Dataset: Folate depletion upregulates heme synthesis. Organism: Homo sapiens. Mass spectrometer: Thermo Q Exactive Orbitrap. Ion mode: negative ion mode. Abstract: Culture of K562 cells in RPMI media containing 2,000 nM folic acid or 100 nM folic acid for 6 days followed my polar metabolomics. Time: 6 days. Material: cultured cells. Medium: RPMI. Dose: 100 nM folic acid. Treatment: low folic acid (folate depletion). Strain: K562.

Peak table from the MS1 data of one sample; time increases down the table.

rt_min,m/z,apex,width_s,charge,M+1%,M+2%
9.99,261.025,3.6e5,13,-,-,-
9.99,187.025,2.8e5,17,-,-,-
9.99,229.035,2.8e5,24,-,-,-
9.99,336.110,2.2e5,9,-,-,-
9.99,319.076,2.0e5,7,1,15,-
9.99,447.991,1.8e5,13,1,15,-
9.99,283.021,1.6e5,12,-,-,-
9.99,286.057,1.5e5,38,-,-,-
9.99,509.069,1.5e5,7,-,-,-
9.99,492.075,1.3e5,9,-,-,-
9.99,271.057,9.9e4,20,-,-,-
9.99,125.024,9.8e4,11,-,-,-
9.99,644.141,9.4e4,10,-,-,-
9.99,336.070,8.8e4,5,-,-,-
9.99,240.015,8.8e4,14,-,-,-
9.99,176.056,8.8e4,15,-,-,-
9.99,466.002,8.7e4,13,-,-,-
10.01,282.083,1.1e5,11,-,-,-
10.02,116.035,3.6e5,15,-,-,-
10.02,415.033,7.4e4,9,-,-,-
10.02,524.067,7.3e4,10,-,-,-
10.04,487.100,3.2e5,11,1,15,-
10.04,346.056,1.2e5,15,-,-,-
10.04,400.052,9.4e4,15,-,-,-
10.04,460.073,9.4e4,20,1,29,-
10.06,675.121,2.8e5,8,1,22,-
10.06,166.998,2.5e5,15,-,-,-
10.06,125.047,2.5e5,13,-,-,-
10.06,359.037,2.3e5,12,1,4,-
10.06,524.101,1.2e5,9,1,18,-
10.06,164.063,9.2e4,11,-,-,-
10.08,429.058,3.8e5,12,1,15,-
10.08,259.022,2.6e5,13,-,-,-
10.08,529.082,1.2e5,9,1,17,-
10.08,392.064,1.1e5,11,-,-,-
10.10,273.038,4.4e5,15,1,8,-
10.10,364.069,4.2e5,11,-,-,-
10.10,234.025,3.7e5,17,-,-,-
10.10,117.019,2.9e5,17,-,-,-
10.10,72.993,2.4e5,15,-,-,-
10.10,351.102,1.2e5,11,-,-,-
10.10,98.001,1.1e5,13,-,-,-
10.10,363.073,9.5e4,11,-,-,-
10.12,298.070,4.7e5,11,1,9,-
10.12,323.029,2.4e5,13,-,-,-
10.12,425.003,8.8e4,10,-,-,-
10.13,210.028,3.5e5,11,-,-,-
10.13,313.044,2.8e5,10,-,-,-
10.13,294.993,1.8e5,18,-,-,-
10.13,310.020,1.6e5,22,-,-,-
10.13,335.043,1.3e5,15,1,16,-
10.13,415.052,1.0e5,14,-,-,-
10.13,73.029,9.1e4,56,-,-,-
10.17,628.058,3.6e5,15,1,19,-
10.17,136.040,1.4e5,17,-,-,-
10.17,228.015,1.2e5,19,-,-,-
10.17,494.046,8.5e4,12,-,-,-
10.17,322.044,8.0e4,11,-,-,-
10.19,304.061,3.0e5,7,-,-,-
10.19,404.024,9.7e4,9,-,-,-
10.20,361.018,5.8e5,9,1,9,4
10.20,338.989,4.0e5,8,1,8,-
10.20,186.038,2.3e5,24,-,-,-
10.20,507.053,1.3e5,9,-,-,-
10.22,389.013,1.1e5,10,1,21,-
10.24,219.014,6.2e5,22,1,8,-
10.24,72.009,6.0e5,11,-,-,-
10.24,346.018,5.0e5,8,1,8,-
10.24,176.020,4.3e5,11,-,-,-
10.24,359.026,3.9e5,8,1,13,-
10.24,219.051,1.8e5,13,-,-,-
10.24,315.036,1.7e5,8,-,-,-
10.24,285.025,1.5e5,9,1,16,-
10.24,356.002,9.4e4,9,-,-,-
10.24,329.015,9.0e4,7,-,-,-
10.24,227.020,7.4e4,12,-,-,-
10.24,167.035,7.2e4,43,-,-,-
10.26,239.020,1.1e5,24,-,-,-
10.28,374.036,4.6e5,29,-,-,-
10.28,183.030,4.5e5,17,1,9,-
10.28,158.046,4.0e5,13,-,-,-
10.28,142.998,3.8e5,17,-,-,-
10.28,349.089,3.5e5,9,1,12,-
10.28,143.022,3.3e5,13,-,-,-
10.28,248.041,2.6e5,11,-,-,-
10.28,330.047,2.4e5,25,-,-,-
10.28,231.014,2.1e5,25,-,-,-
10.28,363.098,1.9e5,13,-,-,-
10.28,195.030,1.6e5,39,-,-,-
10.28,172.025,1.5e5,28,-,-,-
10.28,342.047,1.2e5,15,-,-,-
10.28,141.019,1.2e5,17,-,-,-
10.28,246.968,1.2e5,10,-,-,-
10.28,258.038,1.1e5,10,-,-,-
10.28,233.030,8.7e4,14,-,-,-
10.28,224.017,8.4e4,11,-,-,-
10.28,165.976,8.0e4,13,-,-,-
10.28,185.045,7.6e4,15,-,-,-
10.28,866.129,7.3e4,13,-,-,-
10.28,390.068,7.2e4,15,-,-,-
